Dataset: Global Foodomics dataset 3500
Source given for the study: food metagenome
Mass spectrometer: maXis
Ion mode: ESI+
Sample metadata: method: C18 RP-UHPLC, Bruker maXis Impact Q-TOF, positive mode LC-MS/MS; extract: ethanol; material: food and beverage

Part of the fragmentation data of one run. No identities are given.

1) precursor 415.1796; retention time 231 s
331.2192	39
315.1520	197
314.1513	741
312.1382	36
268.1460	87
229.1542	119
202.1063	53
197.0719	134
171.0925	55
170.0806	140
169.0765	999
130.0687	40
129.1006	42
86.0987	70

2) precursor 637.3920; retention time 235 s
637.3894	282
427.2537	25
408.2685	28
407.2619	100
330.1899	47
329.1920	177
328.1871	999
310.2166	48
292.2043	53
232.1362	35
231.1343	393
212.1489	39
211.1442	252
197.1276	43
183.1495	143

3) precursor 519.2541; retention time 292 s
519.2568	999
341.2089	107
300.0768	50
203.0518	56

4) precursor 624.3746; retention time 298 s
622.0286	999
558.0180	40
541.0108	13
540.0062	101
477.9880	44
475.9929	22
455.9884	18
415.9732	14
413.9774	15
393.9704	15
331.9545	11

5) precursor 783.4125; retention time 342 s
783.4136	999
780.9072	6
780.4132	9
653.3204	13
638.3577	6
637.3621	18
508.2671	13
507.2647	20
493.1521	15
400.1964	7
335.0682	6
161.1336	7
149.1336	7
147.1164	5
129.0527	7
109.1018	9

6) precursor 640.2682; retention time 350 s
640.2654	480
560.2443	40
559.2505	54
525.1148	44
487.2246	89
479.2160	66
478.7186	105
478.2174	253
398.1897	35
397.6929	37
397.1893	131
381.0721	85
363.0633	36
346.0811	43
345.0914	50
344.0868	999
334.1730	54
264.0602	52
263.0609	374
200.0501	56
179.0708	35
163.0789	129
161.0597	106
145.0491	45
132.0560	35
131.0496	194
121.0296	72
97.0274	38

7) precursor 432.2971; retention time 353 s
432.3019	132
414.2849	28
289.2164	65
284.0623	21
283.0616	67
279.2361	27
271.2051	55
161.1353	43
137.0653	62
137.0446	122
136.0620	999
121.1028	27

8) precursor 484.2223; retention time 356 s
345.1900	91
327.1809	55
297.2231	225
279.2347	77
178.0585	106
177.0547	999
163.0622	54
151.9825	162
145.0509	89
145.0272	258
135.1137	57
83.0886	62
74.0262	67

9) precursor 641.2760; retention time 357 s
641.2754	604
560.7512	62
560.2531	89
525.1132	36
488.7331	39
488.2308	83
480.2292	29
479.7267	133
479.2238	234
398.6998	52
398.1964	128
381.0721	72
363.0597	32
349.0697	40
345.0900	109
344.0870	999
335.1838	28
279.0390	30
264.0640	42
263.0610	381
241.0477	28
200.0439	43
191.0402	42
177.0085	30
145.0499	55
127.0398	31
97.0288	27
85.0289	34

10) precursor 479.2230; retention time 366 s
479.2235	999
441.0917	39
423.0801	47
399.7052	33
399.2003	115
398.6986	290
398.1960	583
381.0647	38
336.1822	42
335.6811	45
335.1781	106
321.0544	37
279.0398	63
272.0663	98
263.0605	123
261.0283	32
242.0538	45
237.0274	34
219.0173	59
206.1025	31
191.0377	47
182.0328	50
177.0068	118
158.9972	103
145.0499	34
127.0390	39
97.0294	52
85.0294	30

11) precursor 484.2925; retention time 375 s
484.2935	204
463.3443	23
153.0582	54
153.0423	49
152.0575	999
138.0647	33
137.0594	246
135.0315	32

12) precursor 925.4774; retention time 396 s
925.4768	999
923.0168	138
922.0093	482
921.8959	29
644.0057	18
418.3425	27
163.0604	68

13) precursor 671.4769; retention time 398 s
671.4822	62
669.4619	113
392.2419	98
391.2369	191
377.2138	35
374.2309	156
373.2263	999
371.2103	165
361.2340	35
359.2188	87
355.2184	42
353.2022	34
261.1021	107
243.0891	52
231.0962	44

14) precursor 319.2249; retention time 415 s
319.2228	999
317.1776	223
261.0981	164
243.0910	117
172.0755	252
137.0578	73
109.1037	63
95.0853	50

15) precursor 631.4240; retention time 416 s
357.1936	13
356.2061	11
355.2026	26
354.2039	184
353.2001	999
341.2086	14
337.1975	15
336.1948	106
335.1896	519
319.2258	10
317.1788	25
261.1016	83
243.0908	35

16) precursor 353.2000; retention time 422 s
317.2436	46
191.1087	42
177.0922	167
175.1493	48
164.0799	78
163.0747	437
145.0661	159
138.0645	77
137.0600	999
131.0491	316
122.0371	62
117.0703	56
103.0544	42
94.0462	51

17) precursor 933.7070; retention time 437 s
639.4506	12
638.4615	14
637.4620	87
636.4593	413
635.4562	999
374.2301	20
373.2264	93
359.2098	11
357.2205	25
356.2197	179
355.2162	866
343.2230	64
338.2094	42
337.2059	193

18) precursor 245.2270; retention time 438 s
245.2253	569
203.1793	112
189.1639	126
177.1656	101
175.1486	339
173.1315	78
163.1500	176
161.1328	490
149.1329	224
148.1204	114
147.1175	902
145.1026	192
135.1178	355
134.1067	78
133.1019	999
131.0863	203
121.1023	324
119.0855	925
117.0695	100
109.1016	136
107.0856	359
106.0751	80
105.0710	770
95.0870	289
93.0710	397
91.0548	513
81.0703	193
79.0553	211

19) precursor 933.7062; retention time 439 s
639.4518	12
637.4616	59
636.4592	312
635.4566	770
617.4482	14
374.2307	18
373.2269	114
359.2091	15
357.2200	31
356.2196	190
355.2165	999
343.2230	127
338.2097	46
337.2061	238

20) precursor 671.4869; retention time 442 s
393.1749	101
375.1622	52
374.2362	236
373.2367	999
372.2232	66
371.2151	168
355.2171	431
353.1987	115
343.2214	140
339.1996	54
338.2086	71
337.2033	71
322.2470	141
321.2415	583

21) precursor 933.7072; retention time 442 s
639.4460	12
638.4622	11
637.4627	67
636.4594	314
635.4564	776
373.2267	39
359.2072	14
357.2207	32
356.2195	191
355.2164	999
343.2226	166
339.1925	14
338.2087	46
337.2059	262

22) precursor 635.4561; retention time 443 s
635.4513	44
373.2274	33
357.2210	29
356.2194	174
355.2165	999
343.2223	19
339.1980	27
338.2098	68
337.2056	370
319.1925	20
261.1017	42
243.0941	21

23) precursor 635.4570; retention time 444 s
635.4567	67
373.2286	34
359.2126	14
357.2246	45
356.2212	251
355.2167	999
355.1444	16
353.2007	27
343.2252	20
341.2012	16
339.1898	38
338.2099	90
337.2068	423
337.1381	23
337.1124	14
335.1263	73
321.2433	17
319.1954	28
261.1020	58
243.0885	27

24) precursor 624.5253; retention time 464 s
622.0292	999
558.0165	41
541.0095	14
540.0062	108
477.9902	43
475.9924	26
455.9893	22
415.9716	17
413.9784	18
393.9708	22
331.9521	14
324.2596	53
323.2564	269

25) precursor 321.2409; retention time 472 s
321.2402	999

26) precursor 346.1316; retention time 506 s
219.1948	214
218.1904	999
137.0618	41
125.0851	44
110.1066	46
109.1014	293

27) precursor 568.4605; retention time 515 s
568.4598	312
566.3964	63
565.3824	56
432.3022	48
394.3765	139
370.3614	53
369.3564	264
368.3526	999
368.2959	49
337.2037	52
311.2928	230
123.1140	127
102.0905	49

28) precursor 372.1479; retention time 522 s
219.1949	157
218.1901	999
177.0559	59
110.1047	51
109.1014	357
108.0863	27

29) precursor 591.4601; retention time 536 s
591.4625	999
589.4384	70
588.5498	85
533.2535	143
331.2171	72

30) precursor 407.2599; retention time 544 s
407.2600	350
333.2377	18
179.1262	110
178.1227	999
163.0996	40
161.1190	231
160.1113	123
150.0939	27
148.0756	27
147.0959	25
146.0973	248
145.0961	69
144.0785	18
132.0795	27
131.0731	20
119.0858	26
117.0706	23
110.0595	22
105.0702	25
95.0874	19
81.0700	36

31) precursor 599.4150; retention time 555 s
597.1888	988
596.1884	999
321.2429	439
298.2775	224
221.1554	973
218.1862	230
165.0918	248
135.0798	256
119.0859	245

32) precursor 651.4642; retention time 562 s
651.4645	999
649.4504	114
617.4609	46
597.2229	70
585.4144	42
409.0616	70
137.0610	36

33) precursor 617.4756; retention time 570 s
617.4744	999
615.4583	364
614.4501	62
558.0158	180
540.0071	475
477.9907	165
475.9950	117
457.9860	33
455.9873	86
415.9755	78
413.9770	74
393.9727	107
391.9739	22
373.9664	26
351.9602	36
340.2529	46
339.2498	253
337.2343	57
336.2279	22
335.2211	107
334.2105	35
331.9512	50
329.9587	26
322.2393	25
321.2401	102
320.2292	29
319.2242	119
290.9262	20

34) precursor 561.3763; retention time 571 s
561.3787	999
559.5140	113
559.4252	98
559.3864	97
558.4045	74
455.3481	53
405.1756	54
387.1630	70
353.1767	127
351.1942	60
335.1664	76
321.2448	52
281.1359	52
277.1432	54
225.1134	56
137.0598	68

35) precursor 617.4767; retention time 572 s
617.4745	999
615.4595	266
614.4434	75
558.0173	212
540.0068	635
477.9909	257
475.9945	152
455.9889	129
415.9701	85
413.9796	89
393.9719	117
354.9376	21
353.9545	34
351.9611	47
349.9697	21
339.2514	181
338.2377	84
337.2365	317
335.2158	38
334.2037	30
333.9496	23
333.2042	31
331.9543	54
321.2402	39
319.2240	92
291.9405	23
290.9332	23
289.9385	29

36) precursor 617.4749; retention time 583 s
617.4774	827
615.4628	127
558.0168	337
540.0059	999
477.9896	341
475.9950	185
457.9850	43
455.9884	182
416.9582	40
415.9739	158
413.9750	153
411.9806	41
393.9732	201
353.9586	45
352.9430	45
351.9625	67
339.2517	165
337.2366	88
335.2204	115
331.9533	61
329.9579	50
321.2406	121
320.2298	67
319.2248	172
311.9509	44
291.9417	40
289.9472	47
287.9463	43

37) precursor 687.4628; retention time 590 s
687.4628	999
685.4434	48

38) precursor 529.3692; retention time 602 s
529.3729	107
489.3303	222
488.3298	999
471.3241	130
440.3591	79
439.3517	303
406.2469	59
405.2438	197
389.2533	65
371.2913	136
303.2294	106
181.0686	104
119.0854	49

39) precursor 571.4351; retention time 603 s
571.4344	999
569.4075	11
554.4546	10
552.4859	10
298.2792	18
280.2656	24
279.2323	16
277.2142	14
275.2043	12
262.2527	14
261.2265	14
109.1003	12
95.0862	26

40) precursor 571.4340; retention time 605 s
571.4355	999
569.4237	28
552.4980	27
298.2750	58
293.2062	32
279.2309	47
277.2180	44
262.2549	48
261.2215	33
197.1234	28
161.1330	38
135.1167	40
121.1027	31
119.0867	26
109.0990	46

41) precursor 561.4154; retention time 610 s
559.4238	82
559.3906	61
310.3162	67
282.2780	63
280.2357	63
279.2330	54
178.0584	144
177.0551	999
145.0288	347
137.0592	289
117.0335	57

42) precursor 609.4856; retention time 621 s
609.4860	999
607.4728	251
327.2294	51
321.2432	149
319.2265	65
110.0744	43

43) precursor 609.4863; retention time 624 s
609.4852	999
607.4709	418
574.4540	13
573.4465	31
327.2307	27
322.2456	46
321.2416	177
321.2007	12
320.2327	14
319.2241	43
311.2387	16
307.2782	8
297.2241	21
263.2393	9
259.1653	44

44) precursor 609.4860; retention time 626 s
609.4859	999
607.4667	261
607.3404	35
573.4551	78
322.2466	39
321.2430	152
319.2173	42
307.2845	48
147.1174	38

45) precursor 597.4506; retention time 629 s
597.4500	999
595.4289	11
595.3775	10
594.4208	9
469.3594	14
321.2412	21
320.2257	16
319.2250	90
319.1819	10
317.2085	26
279.2266	10

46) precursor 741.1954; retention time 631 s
503.1096	60
429.0900	112
417.0284	63
416.0352	126
415.0376	204
361.0241	84
360.0311	207
359.0297	543
357.0718	60
356.0698	121
355.0677	169
345.9799	61
344.9755	139
341.0179	118
301.0628	177
300.0629	280
299.0620	999
285.0122	134
281.0521	148
262.2529	83
240.0953	97
239.0958	246
225.0432	322
221.0844	69
167.0557	338
149.0450	280
147.0649	63
91.0579	65

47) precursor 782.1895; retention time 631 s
782.1871	999
447.1227	37
432.0888	67
431.0836	67
430.0889	46
374.1006	44
373.1035	64
372.1110	45
371.1030	86
361.0303	143
360.0250	64
359.0652	35
359.0245	53
358.0685	131
357.0693	240
356.0698	168
355.0696	260
302.0631	39
301.0554	42
300.0609	150
299.0623	202
286.0185	48
285.0077	56
239.0992	44
225.0608	65
224.0595	62
223.0639	59
167.0591	37

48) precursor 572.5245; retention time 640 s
570.4559	450
554.5100	722
300.2923	566
282.2778	968
279.2331	580
271.2440	999
265.2505	357
264.2736	535
229.1977	339
215.1801	624
187.1476	375
161.1302	370
149.1344	424
147.1193	549
135.1152	656
133.1018	352
131.0874	375
109.1017	767
95.0853	339
81.0716	348

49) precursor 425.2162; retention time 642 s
425.2142	267
366.1886	45
365.1977	116
281.1341	49
247.1703	37
233.1557	30
219.1388	47
215.1457	31
205.1235	260
201.1295	59
191.1052	129
189.1262	30
187.1106	62
177.1259	43
177.0908	145
175.1131	45
165.0917	999
163.1130	136
159.1171	32
149.0950	87
137.0972	45
135.0827	45
121.0994	31

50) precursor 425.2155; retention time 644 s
425.2158	337
401.3417	55
366.1960	33
365.1909	100
289.2196	39
281.1343	91
261.1824	41
233.1518	47
219.1377	109
215.1426	40
205.1239	209
203.1054	57
191.1053	111
177.1263	50
177.0927	161
175.1451	32
175.1128	100
165.0916	999
163.1096	107
159.1156	34
149.0964	137
139.0754	35
135.0774	48
121.1013	33
107.0878	39

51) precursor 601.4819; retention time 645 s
601.4798	999
599.4711	104
598.4417	55
322.2473	102
321.2401	443
319.2224	155
308.2959	58
306.2763	99
209.1138	45
134.1049	43
